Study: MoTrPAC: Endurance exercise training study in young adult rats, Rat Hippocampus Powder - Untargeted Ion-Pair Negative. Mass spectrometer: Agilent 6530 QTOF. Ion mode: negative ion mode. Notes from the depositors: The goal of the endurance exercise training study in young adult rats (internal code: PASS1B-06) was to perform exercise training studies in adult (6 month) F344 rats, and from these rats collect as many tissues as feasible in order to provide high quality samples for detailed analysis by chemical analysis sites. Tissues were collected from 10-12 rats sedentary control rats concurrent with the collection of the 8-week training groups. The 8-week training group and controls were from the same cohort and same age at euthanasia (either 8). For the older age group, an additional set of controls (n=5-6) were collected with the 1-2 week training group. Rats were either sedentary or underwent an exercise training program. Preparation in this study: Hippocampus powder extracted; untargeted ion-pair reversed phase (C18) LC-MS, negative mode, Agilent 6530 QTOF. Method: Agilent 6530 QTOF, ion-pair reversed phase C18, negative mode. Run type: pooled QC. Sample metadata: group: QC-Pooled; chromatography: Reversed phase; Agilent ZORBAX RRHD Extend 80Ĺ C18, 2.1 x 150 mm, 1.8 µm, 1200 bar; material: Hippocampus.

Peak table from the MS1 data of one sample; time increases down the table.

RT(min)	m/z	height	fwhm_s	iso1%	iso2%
13.68	762.064	1.4e3	12	-	-
13.68	143.992	1.4e3	15	-	-
13.68	782.042	1.3e3	10	-	-
13.68	359.185	1.2e3	8	-	-
13.68	864.062	1.1e3	13	-	-
13.68	957.073	1.1e3	7	-	-
13.68	674.031	1.0e3	11	-	-
13.68	692.052	1.0e3	8	-	-
13.68	632.027	1.0e3	5	-	-
13.68	638.038	9.1e2	6	-	-
13.70	747.044	2.2e3	28	-	-
13.70	841.052	2.2e3	18	71	-
13.70	851.059	2.0e3	12	72	-
13.70	823.053	1.8e3	17	-	-
13.70	679.026	1.8e3	22	-	-
13.70	776.051	1.8e3	34	-	-
13.70	687.021	1.6e3	13	-	-
13.70	645.029	1.6e3	9	-	-
13.70	796.053	1.4e3	43	-	-
13.70	891.064	1.3e3	15	-	-
13.70	444.162	1.3e3	7	-	-
13.70	766.056	1.3e3	7	-	-
13.70	732.035	1.2e3	16	-	-
13.70	898.060	1.2e3	22	-	-
13.70	690.056	1.1e3	15	-	-
13.70	609.030	1.1e3	9	-	-
13.70	942.077	9.1e2	12	-	-
13.72	277.181	2.6e3	7	-	-
13.72	868.064	2.3e3	50	-	-
13.72	747.036	2.3e3	20	-	-
13.72	683.028	2.2e3	16	-	-
13.72	663.030	1.9e3	33	-	-
13.72	794.047	1.9e3	30	-	-
13.72	699.034	1.8e3	38	-	-
13.72	778.046	1.7e3	20	-	-
13.72	866.066	1.7e3	6	-	-
13.72	667.028	1.6e3	27	-	-
13.72	875.054	1.5e3	7	-	-
13.72	752.052	1.5e3	5	-	-
13.72	587.014	1.5e3	21	-	-
13.72	832.054	1.4e3	22	-	-
13.72	844.054	1.4e3	25	-	-
13.72	881.067	1.4e3	14	-	-
13.72	764.055	1.4e3	17	-	-
13.72	605.009	1.3e3	11	-	-
13.72	929.068	1.2e3	9	-	-
13.72	593.021	1.1e3	24	-	-
13.72	909.051	1.0e3	10	-	-
13.72	696.033	1.0e3	10	-	-
13.72	908.074	9.7e2	17	-	-
13.72	955.048	9.3e2	12	-	-
13.72	963.057	9.0e2	10	-	-
13.73	789.044	2.4e3	18	71	-
13.73	707.033	2.0e3	22	-	-
13.73	847.046	1.7e3	10	-	-
13.73	728.042	1.6e3	42	-	-
13.73	800.055	1.5e3	22	-	-
13.73	870.069	1.5e3	12	-	-
13.73	810.055	1.5e3	14	-	-
13.73	871.058	1.4e3	17	-	-
13.73	930.070	1.3e3	23	-	-
13.73	738.044	1.3e3	21	-	-
13.73	676.050	1.1e3	17	-	-
13.73	63.994	1.1e3	8	-	-
13.73	714.042	1.1e3	17	-	-
13.73	902.080	1.0e3	10	-	-
13.73	933.056	1.0e3	12	73	-
13.73	599.019	9.5e2	9	-	-
13.75	757.525	2.8e3	7	52	-
13.75	897.039	1.7e3	6	-	-
13.75	703.034	1.6e3	16	63	-
13.75	864.056	1.5e3	7	-	-
13.75	673.022	1.4e3	16	-	-
13.75	758.052	1.4e3	13	-	-
13.75	856.051	1.3e3	15	-	-
13.75	947.071	1.1e3	20	-	-
13.75	903.069	1.1e3	7	-	-
13.75	688.042	1.1e3	8	-	-
13.75	700.021	1.0e3	14	-	-
13.77	141.017	3.3e3	7	-	-
13.77	840.048	1.8e3	10	-	-
13.77	770.062	1.4e3	8	-	-
13.77	796.038	1.4e3	11	-	-
13.77	792.041	1.3e3	9	-	-
13.77	878.059	1.3e3	10	-	-
13.77	567.392	1.3e3	4	-	-
13.77	694.036	1.2e3	7	-	-
13.77	835.568	1.2e3	7	-	-
13.77	876.076	1.1e3	8	-	-
13.77	914.061	1.0e3	23	-	-
13.77	906.058	9.6e2	23	-	-
13.78	515.315	4.3e3	7	25	40
13.78	621.362	4.2e3	6	38	-
13.78	838.543	4.0e3	8	59	-
13.78	525.343	2.9e3	6	-	-
13.78	773.052	2.5e3	8	-	-
13.78	231.944	2.0e3	51	-	-
13.78	827.049	2.0e3	20	68	-
13.78	796.495	1.8e3	8	53	-
13.78	725.035	1.8e3	20	-	-
13.78	822.059	1.6e3	34	-	-
13.78	691.034	1.6e3	9	-	-
13.78	838.055	1.5e3	22	-	-
13.78	830.058	1.5e3	37	-	-
13.78	661.019	1.5e3	18	-	-
13.78	804.526	1.5e3	6	-	-
13.78	782.480	1.4e3	9	-	-
13.78	726.051	1.4e3	6	-	-
13.78	828.045	1.3e3	15	-	-
13.78	708.042	1.3e3	5	-	-
13.78	764.041	1.3e3	16	-	-
13.78	627.014	1.3e3	8	-	-
13.78	903.053	1.2e3	15	86	-
13.78	910.064	1.1e3	21	-	-
13.80	826.043	2.2e3	7	-	-
13.80	775.033	1.8e3	15	-	-
13.80	779.033	1.6e3	16	-	-
13.80	834.050	1.6e3	31	-	-
13.80	793.045	1.6e3	12	-	-
13.80	753.053	1.4e3	7	-	-
13.80	726.039	1.4e3	33	-	-
13.80	901.076	1.4e3	9	-	-
13.80	900.065	1.3e3	28	-	-
13.80	936.065	1.0e3	17	-	-
13.80	945.047	1.0e3	18	-	-
13.80	666.023	1.0e3	18	-	-
13.80	914.078	9.6e2	11	-	-
13.82	799.057	2.0e3	6	-	-
13.82	751.028	2.0e3	15	-	-
13.82	797.045	1.8e3	14	-	-
13.82	821.056	1.7e3	6	-	-
13.82	739.035	1.7e3	9	-	-
13.82	780.058	1.6e3	7	-	-
13.82	784.055	1.6e3	15	-	-
13.82	724.040	1.5e3	20	-	-
13.82	762.047	1.5e3	9	-	-
13.82	112.986	1.4e3	42	-	-
13.82	850.061	1.4e3	32	-	-
13.82	856.060	1.4e3	6	-	-
13.82	804.056	1.4e3	18	-	-
13.82	858.063	1.4e3	19	-	-
13.82	697.027	1.3e3	16	-	-
13.82	832.065	1.3e3	16	-	-
13.82	912.075	1.3e3	19	-	-
13.82	860.071	1.3e3	13	-	-
13.82	645.021	1.2e3	10	-	-
13.82	880.063	1.1e3	22	-	-
13.82	702.027	1.1e3	7	-	-
13.82	680.032	9.4e2	12	-	-
13.83	742.044	1.7e3	9	-	-
13.83	891.045	1.0e3	9	-	-
13.83	954.064	1.0e3	19	-	-
13.83	399.323	9.2e2	16	-	-
13.85	723.035	1.8e3	16	-	-
13.85	872.051	1.4e3	30	-	-
13.85	752.045	1.3e3	7	-	-
13.85	738.038	1.3e3	9	-	-
13.85	882.070	1.2e3	22	-	-
13.85	786.056	1.2e3	18	-	-
13.85	863.048	1.2e3	15	-	-
13.85	928.073	9.5e2	17	-	-
13.85	474.978	9.4e2	22	-	-
13.85	991.048	9.2e2	7	-	-
13.87	486.876	2.2e3	57	-	-
13.87	496.310	1.8e3	26	-	-
13.87	774.050	1.4e3	33	-	-
13.87	897.062	1.3e3	6	-	-
13.87	836.069	1.2e3	7	-	-
13.87	818.058	1.1e3	13	-	-
13.87	872.070	1.1e3	12	-	-
13.87	890.071	1.1e3	25	-	-
13.87	551.326	1.1e3	7	-	-
13.87	1039.035	1.1e3	12	-	-
13.88	571.854	3.0e3	60	-	-
13.88	833.046	1.6e3	10	-	-
13.88	766.043	1.6e3	16	-	-
13.88	792.059	1.5e3	7	-	-
13.88	864.069	1.5e3	20	-	-
13.88	717.023	1.4e3	20	-	-
13.88	749.047	1.4e3	15	-	-
13.88	693.030	1.3e3	8	-	-
13.88	930.062	1.3e3	5	-	-
13.88	866.080	1.1e3	8	-	-
13.88	894.061	1.0e3	21	-	-
13.88	387.025	1.0e3	15	-	-
13.90	367.213	3.4e3	7	-	-
13.90	773.037	1.4e3	8	-	-
13.90	812.049	1.3e3	10	-	-
13.90	749.028	1.2e3	8	-	-
13.90	689.030	1.2e3	14	-	-
13.90	896.077	1.0e3	12	-	-
13.92	807.060	1.3e3	11	-	-
13.92	707.038	1.2e3	5	-	-
13.92	701.021	1.1e3	13	-	-
13.92	939.042	1.1e3	12	-	-
13.92	932.075	9.1e2	15	-	-
13.93	1123.006	1.9e3	22	-	-
13.93	858.067	1.4e3	4	-	-
13.93	820.062	1.3e3	18	-	-
13.93	836.056	1.3e3	27	-	-
